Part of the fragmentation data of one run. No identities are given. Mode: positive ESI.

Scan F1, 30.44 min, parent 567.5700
227.0412,42
249.2409,65
250.2589,61
282.3369,223
283.3025,256
284.3261,835
285.2885,437
286.3411,157
288.1095,35
363.3954,106
393.1674,46
457.2741,72
469.1065,89
503.4710,74
507.3329,126
510.3519,53
511.2543,999
525.4045,128
529.1938,285
531.3857,93
549.5480,359
550.6735,266
552.1002,96

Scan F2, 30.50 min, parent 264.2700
109.1222,98
111.1084,63
121.0200,70
135.1020,108
137.1527,29
139.1810,79
149.1502,54
151.1153,56
165.1194,34
207.1289,32
246.3117,26
247.2890,999

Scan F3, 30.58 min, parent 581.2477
147.1185,45
189.1658,15
239.0495,45
295.1127,30
337.0272,223
393.0907,381
469.1229,133
525.1857,692
581.2493,999

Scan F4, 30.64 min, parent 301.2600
161.1200,31
170.1255,29
301.2560,999

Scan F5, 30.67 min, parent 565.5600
266.1970,41
267.3321,38
282.2526,452
283.2756,999
284.2788,459

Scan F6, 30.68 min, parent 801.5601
203.0690,71
219.1434,999
560.3062,35
728.5062,117
783.0648,46
784.4244,280

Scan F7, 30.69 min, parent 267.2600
67.0340,33
82.1119,68
84.1166,98
95.1199,112
96.1144,116
98.0340,60
109.0968,43
111.1522,138
112.1214,171
123.1052,59
125.1348,32
126.0823,105
135.1284,62
135.9690,34
137.1253,46
152.1383,82
163.1849,39
164.1745,138
165.0400,78
177.0720,45
178.1815,67
179.1105,34
192.0786,86
207.1658,42
211.1991,40
248.2615,670
249.2143,999
250.0779,50

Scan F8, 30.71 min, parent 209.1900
81.0669,40
83.1142,39
111.0799,103
121.0710,77
123.1533,24
125.1484,54
135.0905,94
139.1647,31
149.1794,51
151.1870,30
153.1599,26
165.1582,23
191.1476,999

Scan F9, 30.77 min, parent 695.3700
283.1315,144
313.3125,135
342.2886,134
357.3297,175
377.1898,275
385.3921,163
414.2698,901
416.4115,217
445.3372,130
481.4441,349
489.1846,216
495.3368,138
531.4424,225
554.2548,790
554.9756,356
560.6288,161
565.8539,444
583.4699,203
611.3676,214
623.8685,299
635.5246,154
637.4626,357
638.4210,267
639.3056,999
667.1079,259
677.5003,322
679.4030,134
693.4719,130

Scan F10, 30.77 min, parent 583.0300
186.8164,39
188.8716,47
218.8435,36
218.8575,34
266.7197,34
292.1794,45
301.7550,68
337.0265,112
338.0297,75
355.7134,46
362.1110,41
365.0896,45
393.0913,190
394.0931,229
395.0920,47
470.1243,79
488.9855,50
514.9528,49
525.1846,108
526.1884,999
527.1906,534

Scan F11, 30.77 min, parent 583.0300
442.1310,373
470.1649,21
525.3197,176
526.2333,999
527.1845,277

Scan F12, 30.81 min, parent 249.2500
93.0379,26
110.1143,228
135.0942,316
136.1101,414
137.1297,404
150.1839,616
152.1138,86
163.1629,138
164.1602,999
166.1466,290
179.1512,291
180.2028,63
192.2398,96
221.2608,93
247.2989,125

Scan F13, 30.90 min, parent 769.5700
130.8382,48
144.1198,39
161.8124,48
186.0543,36
262.1172,39
319.1117,122
320.1129,70
326.6664,38
375.1756,999
376.1793,778
391.9736,37
414.9187,43
431.2380,256
432.2419,264
461.1970,35
491.7294,39
525.3212,41
756.3259,39

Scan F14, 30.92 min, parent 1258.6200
621.6990,554
622.3275,266
848.4419,373
975.1667,585
977.8925,414
1040.8320,78
1093.5598,999
1240.7302,371
1241.9504,182

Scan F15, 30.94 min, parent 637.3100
337.0269,54
393.0906,145
469.1220,31
525.1854,316
581.2493,999
637.3122,174

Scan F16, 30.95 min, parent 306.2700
96.0205,14
109.8596,16
148.1654,15
178.9226,16
207.8005,17
274.9846,21
275.9991,15
306.2697,999

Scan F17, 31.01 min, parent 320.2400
173.2141,40
179.8992,35
206.1262,43
212.0262,45
230.2797,37
263.0485,189
264.0530,999
318.2135,218

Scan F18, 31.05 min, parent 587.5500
280.2614,53
289.3301,44
292.3293,47
306.3527,146
331.8229,48
370.2784,78
396.1646,48
399.2314,45
402.4292,53
406.7751,77
435.3931,59
438.3448,75
442.3799,42
446.3427,999
447.4587,194
471.1336,65
485.5863,47
489.8352,143
518.3434,42
531.3077,120
538.4024,50
541.6765,46
552.7124,128
556.8378,57
569.4578,871
570.5017,363
573.9206,59
578.9399,232

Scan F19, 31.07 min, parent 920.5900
283.3383,29
582.3137,41
583.3199,35
637.4159,279
638.3376,773
639.3373,999
641.1569,22

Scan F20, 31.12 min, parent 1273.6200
469.1136,33
525.2368,195
581.2382,443
637.3450,999
1256.0469,57
1257.0100,64

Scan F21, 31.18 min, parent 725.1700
242.0439,35
340.2812,37
364.4175,163
365.3849,152
442.0380,47
443.2646,263
444.2529,345
479.3330,37
488.3092,37
551.5026,45
583.9751,999
584.7430,857
609.5851,40
639.3879,36
645.6736,43
652.3812,56
654.2206,67
655.4957,261
666.7522,52
668.4910,59
669.3933,87
676.7426,63
683.5446,43
684.5978,66
689.6044,50
693.6533,54
707.2458,327
708.2719,205

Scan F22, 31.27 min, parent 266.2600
95.0982,65
97.1032,85
109.0739,79
111.0663,72
112.1255,28
121.0554,25
123.1120,40
124.1291,25
125.1162,35
135.0615,38
136.1329,31
138.1256,25
139.1182,28
149.1311,62
150.1181,38
151.1146,72
152.1253,40
163.1505,53
164.1499,36
165.0669,21
166.1775,29
178.1474,22
191.2031,22
192.1512,30
247.2322,375
248.2214,999

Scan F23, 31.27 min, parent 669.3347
181.0278,146
227.0492,23
245.0963,74
283.1123,113
313.1231,269
339.1761,36
353.1907,27
369.1865,958
383.2023,36
501.1487,31
557.2119,479
613.2752,999
669.3381,559

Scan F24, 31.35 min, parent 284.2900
95.0861,23
96.0900,18
97.1022,33
98.1055,42
101.0799,20
110.1057,25
111.1179,23
112.1213,31
114.0924,30
115.0959,25
122.1060,18
128.1082,18
129.1115,21
135.1176,16
136.1218,24
140.1169,15
143.1280,14
150.1373,24
151.1407,16
154.1339,11
157.1433,12
164.1535,20
165.1586,13
178.1691,19
247.2437,23
249.2511,146
267.2615,171
284.2882,999

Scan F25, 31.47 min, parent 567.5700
215.1651,46
267.1568,41
271.3327,48
283.3041,106
284.2698,86
285.3106,51
296.2701,79
311.2798,59
329.3669,37
341.3279,50
379.3768,42
381.7088,44
397.2601,61
426.3968,90
428.4943,44
457.2064,999
477.4367,66
495.5222,125
510.5585,83
511.2701,488
512.6539,37
520.5385,57
529.3564,99
531.6819,87
532.3500,53
537.3634,66
549.4637,338
550.5182,272

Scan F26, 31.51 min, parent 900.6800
219.1072,115
263.1679,83
311.3756,226
339.2936,131
512.9390,64
562.2754,73
582.2161,269
583.0109,205
591.0712,102
599.5997,87
601.6140,999
603.9302,432
605.8348,49
618.4437,134
619.7729,110
622.4343,124
631.6182,120
682.5580,136
714.6173,136
819.4873,140
846.5854,85
857.3712,194
866.5461,108
869.9403,82
875.6844,49
882.0797,529
883.6311,652
884.3193,189

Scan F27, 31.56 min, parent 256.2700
107.1052,564
116.1318,484
142.0659,108
170.1831,148
186.1175,127
199.2052,204
237.1836,322
238.1538,999
239.1918,899
247.1141,366

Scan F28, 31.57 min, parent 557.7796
175.0171,30
185.0702,29
189.0332,53
227.0466,61
239.0823,23
245.0963,68
255.8200,21
257.0602,48
283.1107,106
297.1306,43
313.1232,999
314.1267,155
327.1378,42
348.4049,23
352.2059,25
453.6560,21
501.1500,75
522.4778,30
540.4833,66

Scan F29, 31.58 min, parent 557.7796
283.1931,91
297.1508,20
313.1116,999
314.1262,189
388.4695,22
501.1784,443
502.2275,97
506.8135,27
522.5138,58
523.5137,49
527.3875,27
539.3837,89
540.4806,348

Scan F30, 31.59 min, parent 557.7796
188.9958,21
245.1748,20
283.0680,42
297.2178,31
313.0891,999
314.1739,196
327.0776,25
417.0555,64
426.4999,23
485.4167,22
501.1845,506
502.2139,96
522.5439,107
523.5467,54
539.5176,108
540.5898,409
548.1911,27

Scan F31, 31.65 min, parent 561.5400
137.1134,96
149.1474,130
243.1922,147
280.2724,255
306.1740,73
363.2794,142
372.4435,77
383.1501,86
391.1895,82
403.2938,154
433.3465,231
440.1169,144
487.3186,60
501.6086,211
502.3955,162
505.3160,222
507.6101,98
509.6692,103
511.4901,66
517.1102,67
520.4481,112
526.7122,774
534.7062,134
542.2863,219
543.7262,531
544.5545,999
551.9327,306
552.7043,367

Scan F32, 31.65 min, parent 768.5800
128.9905,21
147.1186,143
148.1216,25
184.0750,45
189.1657,25
242.1423,22
282.2805,58
319.1141,29
330.7659,23
375.1758,999
431.2386,942
479.2648,21
486.7595,173
487.3026,306
574.8110,25
627.5276,46
635.3253,21
697.1487,22

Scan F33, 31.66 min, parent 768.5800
375.1761,68
431.2367,248
487.2796,999
488.0402,32
627.5238,352

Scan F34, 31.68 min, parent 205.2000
95.0938,178
107.0758,320
109.0621,338
121.0465,796
123.1447,300
135.0996,999
149.1048,839
163.0937,386
177.1463,123
187.2301,27

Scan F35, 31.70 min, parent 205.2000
83.0937,31
107.1091,203
121.1531,712
123.0735,286
135.0955,999
149.1345,921
163.1344,326
177.2031,117

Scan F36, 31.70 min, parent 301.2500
161.1199,999
170.1254,749

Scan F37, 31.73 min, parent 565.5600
265.3150,22
282.2684,469
283.2828,999
284.3043,532

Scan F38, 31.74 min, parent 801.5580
203.0947,74
219.1420,999
504.2087,28
559.5721,27
560.3538,24
728.4865,104
783.8796,85
784.6343,210

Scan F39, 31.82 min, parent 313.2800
69.0884,39
81.1153,195
83.0776,203
95.0935,268
97.0918,112
99.0807,28
109.1025,244
111.1314,59
123.0833,206
125.0659,82
137.0710,134
139.1713,34
151.1102,68
165.1732,71
221.1691,124
239.1949,778
257.2141,999
295.2557,40

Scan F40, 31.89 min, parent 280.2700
95.0865,62
97.1023,29
109.1023,61
114.0924,38
121.1026,27
123.1181,45
128.1084,45
133.1026,29
135.1181,28
137.1340,29
142.1241,27
147.1186,25
149.1339,42
151.1498,28
156.1399,29
161.1345,28
163.1498,33
165.1653,40
170.1560,21
175.1499,20
179.1813,21
184.1717,24
189.1655,18
219.2132,22
221.2287,33
245.2290,298
263.2396,390
280.2666,999

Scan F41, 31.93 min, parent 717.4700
191.1057,73
410.1616,41
436.3018,37
531.1387,20
532.2965,80
576.3442,35
588.4175,38
644.3618,380
659.4673,25
661.4226,21
698.7974,22
699.8223,205
700.4894,999

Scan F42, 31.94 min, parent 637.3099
337.0267,49
393.0901,155
469.1218,31
525.1851,331
581.2487,999
637.3113,168

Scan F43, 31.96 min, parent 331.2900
98.9852,507
140.9731,129
175.0167,999
179.8077,144
247.2357,174
261.7855,154
294.0087,139

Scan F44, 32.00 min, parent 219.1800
57.0668,236
81.0281,33
85.0905,173
93.0965,84
105.0891,40
107.0622,443
121.1080,675
123.0857,35
133.0435,58
135.0375,743
140.9845,25
149.0974,999
163.1858,574
175.2128,20
191.2111,27
201.2218,58
203.1203,50

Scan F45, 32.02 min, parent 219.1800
93.1092,86
107.0520,453
109.1435,48
121.0600,960
135.0710,999
137.1071,36
141.0140,32
145.0351,58
149.0442,957
163.0894,559
177.1767,517
191.0953,105
203.1316,60

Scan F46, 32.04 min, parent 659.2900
338.2495,339
340.2178,915
341.2527,484
342.3088,371
377.2927,332
378.3237,463
391.3621,447
518.6329,456
603.3728,379
641.4415,999
642.5516,517
651.1597,497

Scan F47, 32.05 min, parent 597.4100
170.1559,26
219.1762,299
263.2383,22
282.2809,67
315.2370,44
315.7385,52
339.3074,34
350.2091,68
351.2109,20
367.3361,62
455.1404,999

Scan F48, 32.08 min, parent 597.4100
219.1257,999
455.1527,406
456.2467,245
456.9509,83
524.4131,34
541.2849,27
579.5230,79
580.3352,155

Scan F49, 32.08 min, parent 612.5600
97.1229,23
116.0968,21
147.1185,72
149.0478,24
149.0970,33
219.1766,155
221.0864,32
239.1029,25
310.2943,24
313.1234,108
320.8026,25
334.1808,54
348.7650,23
355.0743,115
356.0764,61
357.0712,150
369.1858,210
394.2023,172
444.1875,45
470.7694,28
471.2715,84
499.2450,266
500.2476,999
551.3782,24
552.3469,71
555.3070,76
556.3112,720
557.2117,252

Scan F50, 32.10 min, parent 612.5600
354.9834,91
356.0711,31
357.0354,116
358.1475,26
369.1017,63
394.1700,147
471.1415,291
471.7991,92
499.3926,37
500.3094,96
552.4193,34
555.4423,152
556.3260,999
557.2399,545
558.1257,39
594.4668,89
595.4111,100
596.2650,26

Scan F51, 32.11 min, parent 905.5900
217.2376,162
333.1055,153
420.3134,453
470.2296,80
487.9732,70
523.5929,268
531.6548,529
533.4323,154
587.3385,945
591.6107,100
595.9411,457
606.8099,112
611.5531,183
624.5499,765
625.6217,180
679.4453,213
694.5402,248
832.6461,242
845.5409,168
862.3401,479
868.4865,281
887.6307,999
888.8025,690

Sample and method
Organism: Mus musculus
Acquired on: LTQ Orbitrap Velos
Preparation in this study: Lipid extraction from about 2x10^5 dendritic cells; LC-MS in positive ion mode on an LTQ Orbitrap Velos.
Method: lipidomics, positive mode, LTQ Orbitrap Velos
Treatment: untreated
Time: 0 h
Material: dendritic cells
Data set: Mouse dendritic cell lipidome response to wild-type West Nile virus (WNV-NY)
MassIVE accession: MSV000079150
